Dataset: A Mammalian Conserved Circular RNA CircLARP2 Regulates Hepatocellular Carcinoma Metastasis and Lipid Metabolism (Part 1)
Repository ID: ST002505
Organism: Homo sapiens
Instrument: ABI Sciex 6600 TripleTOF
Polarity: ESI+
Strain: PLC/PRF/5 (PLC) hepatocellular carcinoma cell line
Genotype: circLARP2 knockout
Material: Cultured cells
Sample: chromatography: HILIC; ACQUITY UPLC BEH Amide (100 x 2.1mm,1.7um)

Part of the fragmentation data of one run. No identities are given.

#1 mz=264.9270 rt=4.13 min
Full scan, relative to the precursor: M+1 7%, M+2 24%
strong (>30%): 122.070 166.954
medium (5-30%): 144.039 166.961

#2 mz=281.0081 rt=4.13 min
strong (>30%): 84.912

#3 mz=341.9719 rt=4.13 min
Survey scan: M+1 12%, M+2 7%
strong (>30%): 40.962 94.929 176.876 241.991 242.011 243.982 244.009
medium (5-30%): 243.246 244.020

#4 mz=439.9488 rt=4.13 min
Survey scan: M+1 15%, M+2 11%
strong (>30%): 242.000 243.993
medium (5-30%): 40.960 94.929
weak (<5%): 136.938 138.943

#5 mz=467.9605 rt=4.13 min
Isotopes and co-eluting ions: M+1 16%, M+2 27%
strong (>30%): 241.998
medium (5-30%): 166.952

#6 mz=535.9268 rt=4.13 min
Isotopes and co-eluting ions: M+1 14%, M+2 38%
strong (>30%): 241.996
weak (<5%): 136.939

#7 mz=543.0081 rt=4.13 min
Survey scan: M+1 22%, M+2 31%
strong (>30%): 241.996

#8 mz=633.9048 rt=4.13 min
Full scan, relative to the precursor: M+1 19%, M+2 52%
strong (>30%): 241.998
medium (5-30%): 136.938 234.913 339.974 437.935

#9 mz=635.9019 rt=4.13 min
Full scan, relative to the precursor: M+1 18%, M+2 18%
strong (>30%): 242.000 243.989
medium (5-30%): 136.938 176.875 236.918 339.964 341.975 439.952
weak (<5%): 136.947 138.938 234.920 242.991 243.011 437.974

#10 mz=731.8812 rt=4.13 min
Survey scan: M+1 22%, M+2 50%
strong (>30%): 241.998 339.974 437.962
medium (5-30%): 234.920 332.897
weak (<5%): 535.918

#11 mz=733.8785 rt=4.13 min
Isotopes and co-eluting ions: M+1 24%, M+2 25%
strong (>30%): 234.920 241.998 243.996 339.969 341.972 437.944 439.955
medium (5-30%): 176.873 236.912 242.991 332.881 332.892 334.884 395.933 477.880 535.902 537.937
weak (<5%): 136.944

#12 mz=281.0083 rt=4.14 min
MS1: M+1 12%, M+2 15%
strong (>30%): 84.906 151.025

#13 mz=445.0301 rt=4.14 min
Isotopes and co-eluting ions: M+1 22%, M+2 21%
strong (>30%): 242.000
weak (<5%): 166.958

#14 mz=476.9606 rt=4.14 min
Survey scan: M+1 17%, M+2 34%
strong (>30%): 281.006

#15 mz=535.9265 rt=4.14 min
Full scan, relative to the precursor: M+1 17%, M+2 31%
strong (>30%): 241.996
weak (<5%): 339.990

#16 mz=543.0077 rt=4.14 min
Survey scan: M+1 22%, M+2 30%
strong (>30%): 241.998

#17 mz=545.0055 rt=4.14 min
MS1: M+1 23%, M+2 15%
strong (>30%): 241.996 243.996
medium (5-30%): 176.873 242.996 243.011
weak (<5%): 136.944

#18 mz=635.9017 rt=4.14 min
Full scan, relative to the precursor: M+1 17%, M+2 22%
strong (>30%): 241.994 243.993
medium (5-30%): 234.924 236.914 297.970 339.980 341.986 439.964
weak (<5%): 136.943 176.875 243.005

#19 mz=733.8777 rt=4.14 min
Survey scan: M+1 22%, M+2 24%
strong (>30%): 241.998 243.993 339.977 341.973 437.959 439.940
medium (5-30%): 176.871 234.915 234.939 236.914 332.889 334.889 372.819 438.942 477.877 477.899 537.904 537.930

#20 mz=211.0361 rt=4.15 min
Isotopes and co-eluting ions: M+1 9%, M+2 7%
strong (>30%): 112.898
medium (5-30%): 118.061 142.064

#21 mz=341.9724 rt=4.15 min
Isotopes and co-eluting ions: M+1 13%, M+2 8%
strong (>30%): 40.961 176.873 242.002 243.998
medium (5-30%): 85.030 94.933 120.964

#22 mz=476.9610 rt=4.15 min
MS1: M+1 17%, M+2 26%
strong (>30%): 281.008

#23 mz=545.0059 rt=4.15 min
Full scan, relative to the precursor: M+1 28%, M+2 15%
strong (>30%): 241.998 243.998
medium (5-30%): 166.958 176.869 243.009
weak (<5%): 136.941 236.914 241.262 297.965 297.982

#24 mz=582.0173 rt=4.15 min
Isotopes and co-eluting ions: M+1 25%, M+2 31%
strong (>30%): 281.011
medium (5-30%): 241.994
weak (<5%): 484.034

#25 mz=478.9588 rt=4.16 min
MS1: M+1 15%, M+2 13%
strong (>30%): 281.013 283.005
medium (5-30%): 40.960 176.871 241.989 282.003 282.024 318.960 318.987
weak (<5%): 136.936 176.884 177.968 242.018 282.135 320.971

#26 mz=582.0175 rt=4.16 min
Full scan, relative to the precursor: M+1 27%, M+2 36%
strong (>30%): 242.002 281.008

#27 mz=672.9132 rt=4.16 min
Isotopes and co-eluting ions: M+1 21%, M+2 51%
strong (>30%): 281.011 378.984
medium (5-30%): 234.926 476.968
weak (<5%): 318.967 416.927 416.944

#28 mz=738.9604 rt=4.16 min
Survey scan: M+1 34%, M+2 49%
strong (>30%): 241.996 445.033 542.997
medium (5-30%): 234.913 339.972 437.953
weak (<5%): 176.865 176.882 241.262 243.000 281.015 332.897 378.995

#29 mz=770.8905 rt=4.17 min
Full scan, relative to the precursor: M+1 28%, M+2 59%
strong (>30%): 281.003 378.992 476.956
medium (5-30%): 234.918 332.897 416.949 514.930 574.921
weak (<5%): 241.994 243.991 612.881

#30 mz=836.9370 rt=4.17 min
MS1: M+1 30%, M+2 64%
strong (>30%): 437.941 543.007
medium (5-30%): 241.998 339.982 445.042 640.977 738.948
weak (<5%): 234.920 332.897 535.908 641.034 738.979 739.005

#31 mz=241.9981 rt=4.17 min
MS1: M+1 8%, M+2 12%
strong (>30%): 40.820

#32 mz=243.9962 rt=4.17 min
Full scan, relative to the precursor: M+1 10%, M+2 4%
strong (>30%): 40.961

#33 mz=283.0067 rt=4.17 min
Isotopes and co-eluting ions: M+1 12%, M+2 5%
strong (>30%): 40.962 86.906
medium (5-30%): 84.910

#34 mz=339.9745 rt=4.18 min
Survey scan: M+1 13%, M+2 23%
strong (>30%): 241.998
weak (<5%): 241.260

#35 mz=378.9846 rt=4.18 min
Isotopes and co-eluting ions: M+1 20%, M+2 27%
strong (>30%): 281.011
weak (<5%): 84.905 136.938 182.892

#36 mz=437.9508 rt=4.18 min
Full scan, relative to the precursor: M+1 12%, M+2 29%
strong (>30%): 242.000

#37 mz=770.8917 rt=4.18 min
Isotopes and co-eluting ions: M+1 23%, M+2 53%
strong (>30%): 281.006 378.987 476.953
medium (5-30%): 234.915 241.991 332.897 416.947 514.918 574.928
weak (<5%): 318.962 574.982 612.877

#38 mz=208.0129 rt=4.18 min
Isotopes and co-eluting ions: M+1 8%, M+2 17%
strong (>30%): 61.091 104.113 105.109
medium (5-30%): 120.088 121.077 121.105

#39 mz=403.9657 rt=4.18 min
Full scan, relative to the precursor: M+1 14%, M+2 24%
strong (>30%): 208.012
medium (5-30%): 136.934

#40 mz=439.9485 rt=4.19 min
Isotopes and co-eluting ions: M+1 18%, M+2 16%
strong (>30%): 242.000 243.998
medium (5-30%): 40.961 136.942
weak (<5%): 94.928 243.000

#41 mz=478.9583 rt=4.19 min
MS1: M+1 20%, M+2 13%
strong (>30%): 281.003 283.009
medium (5-30%): 40.963 176.869 242.000 282.027 318.952 320.960
weak (<5%): 136.941 138.934 176.880 241.987 243.996 282.008

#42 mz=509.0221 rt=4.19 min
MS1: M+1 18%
strong (>30%): 241.998
medium (5-30%): 208.014
weak (<5%): 114.891 136.936 241.257

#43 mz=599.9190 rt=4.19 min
strong (>30%): 208.012 305.986
medium (5-30%): 136.941 234.915 403.959
weak (<5%): 403.987

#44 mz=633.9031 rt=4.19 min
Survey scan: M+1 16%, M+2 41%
strong (>30%): 241.996
medium (5-30%): 234.920 339.974 437.944
weak (<5%): 136.938

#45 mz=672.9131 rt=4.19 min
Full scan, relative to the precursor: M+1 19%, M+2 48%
strong (>30%): 281.008
medium (5-30%): 378.973 416.949 476.968
weak (<5%): 208.008 234.928 318.962

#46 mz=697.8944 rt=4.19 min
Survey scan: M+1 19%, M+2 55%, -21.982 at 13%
strong (>30%): 208.014 234.917 305.989 403.965
medium (5-30%): 332.889
weak (<5%): 501.962

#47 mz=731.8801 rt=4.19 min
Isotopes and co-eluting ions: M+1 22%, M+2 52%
strong (>30%): 242.000 339.972 437.953
medium (5-30%): 234.917 332.892
weak (<5%): 535.937

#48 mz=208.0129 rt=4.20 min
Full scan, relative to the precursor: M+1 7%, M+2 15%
strong (>30%): 60.076 104.107 105.112
medium (5-30%): 120.077 121.082

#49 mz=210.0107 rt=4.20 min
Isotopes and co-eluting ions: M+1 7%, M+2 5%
strong (>30%): 40.962

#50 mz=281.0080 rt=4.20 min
strong (>30%): 84.910

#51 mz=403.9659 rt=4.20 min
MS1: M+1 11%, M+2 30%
strong (>30%): 208.014
medium (5-30%): 136.942

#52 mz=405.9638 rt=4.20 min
strong (>30%): 208.012 210.009
medium (5-30%): 40.962 94.929 136.944 138.934
weak (<5%): 176.876 209.006

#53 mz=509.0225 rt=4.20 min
strong (>30%): 241.998
medium (5-30%): 208.010

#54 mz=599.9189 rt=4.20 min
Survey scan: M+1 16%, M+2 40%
strong (>30%): 208.014 305.989
medium (5-30%): 136.936 234.915 403.959

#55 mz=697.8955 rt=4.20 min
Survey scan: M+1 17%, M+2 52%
strong (>30%): 208.014 305.989 403.971
medium (5-30%): 234.915 332.892
weak (<5%): 501.962

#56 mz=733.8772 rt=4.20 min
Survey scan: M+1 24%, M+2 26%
strong (>30%): 241.996 243.993 339.985 341.975 437.941 439.955
medium (5-30%): 176.875 234.926 236.912 236.923 242.993 332.892 332.912 334.892 340.975 537.927
weak (<5%): 136.933 403.951

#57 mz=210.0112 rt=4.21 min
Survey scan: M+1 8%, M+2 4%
strong (>30%): 40.961
weak (<5%): 147.060

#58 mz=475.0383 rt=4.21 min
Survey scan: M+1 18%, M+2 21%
strong (>30%): 208.012

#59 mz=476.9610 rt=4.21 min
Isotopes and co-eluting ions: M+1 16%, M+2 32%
strong (>30%): 281.008
medium (5-30%): 208.016 210.007

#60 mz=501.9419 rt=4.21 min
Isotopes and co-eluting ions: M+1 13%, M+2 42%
strong (>30%): 208.014
medium (5-30%): 136.943 234.915 305.991

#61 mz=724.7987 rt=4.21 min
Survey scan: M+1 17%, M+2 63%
strong (>30%): 234.918 332.894
medium (5-30%): 136.934 430.871 528.843

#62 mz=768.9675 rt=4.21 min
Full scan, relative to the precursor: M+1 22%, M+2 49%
strong (>30%): 208.014 305.989 377.072 403.965 475.046
medium (5-30%): 332.897 501.937 573.005 573.022
weak (<5%): 234.922 374.824 670.977

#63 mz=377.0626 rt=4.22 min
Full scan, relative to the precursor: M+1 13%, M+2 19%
strong (>30%): 208.018

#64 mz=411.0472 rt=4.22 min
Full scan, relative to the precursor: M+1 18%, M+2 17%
strong (>30%): 242.000
medium (5-30%): 114.894 208.006
weak (<5%): 136.944

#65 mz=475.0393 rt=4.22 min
strong (>30%): 208.014

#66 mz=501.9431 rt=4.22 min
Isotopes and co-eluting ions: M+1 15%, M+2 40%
strong (>30%): 208.012
medium (5-30%): 136.938
weak (<5%): 305.989

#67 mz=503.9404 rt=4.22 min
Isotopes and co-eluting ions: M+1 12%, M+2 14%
strong (>30%): 208.014 210.011
medium (5-30%): 136.939
weak (<5%): 138.939 236.914 307.986

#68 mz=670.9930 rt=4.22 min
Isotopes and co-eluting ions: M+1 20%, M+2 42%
strong (>30%): 208.016 305.994 377.058
medium (5-30%): 403.971 475.046
weak (<5%): 136.943 234.911 234.926

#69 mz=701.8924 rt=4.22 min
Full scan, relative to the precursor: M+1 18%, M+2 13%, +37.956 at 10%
strong (>30%): 208.014 210.011 236.914 305.994 307.991 403.973 405.973 407.963
medium (5-30%): 136.938 209.014 234.920 238.908 309.977 309.996 332.892 334.895 336.885 406.947

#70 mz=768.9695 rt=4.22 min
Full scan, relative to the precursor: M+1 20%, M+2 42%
strong (>30%): 208.016 305.989 377.066 403.971 475.049
medium (5-30%): 332.892 501.940 573.022
weak (<5%): 234.913

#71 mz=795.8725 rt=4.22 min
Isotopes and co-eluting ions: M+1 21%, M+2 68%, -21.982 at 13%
strong (>30%): 403.968 501.937
medium (5-30%): 208.014 234.915 305.991 332.894 599.911
weak (<5%): 430.865 528.853

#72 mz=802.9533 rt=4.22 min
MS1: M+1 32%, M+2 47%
strong (>30%): 241.994 411.040 437.956 509.026
medium (5-30%): 208.018 234.913 305.991 332.897 339.977 403.971 606.998 705.002
weak (<5%): 310.841 501.918

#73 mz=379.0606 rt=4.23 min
strong (>30%): 208.012 210.017 281.008
medium (5-30%): 40.960 84.913 207.975 208.026
weak (<5%): 209.018

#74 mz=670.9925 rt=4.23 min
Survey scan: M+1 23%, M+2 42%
strong (>30%): 208.012 305.994 377.057
medium (5-30%): 403.965 475.039
weak (<5%): 136.944 234.922
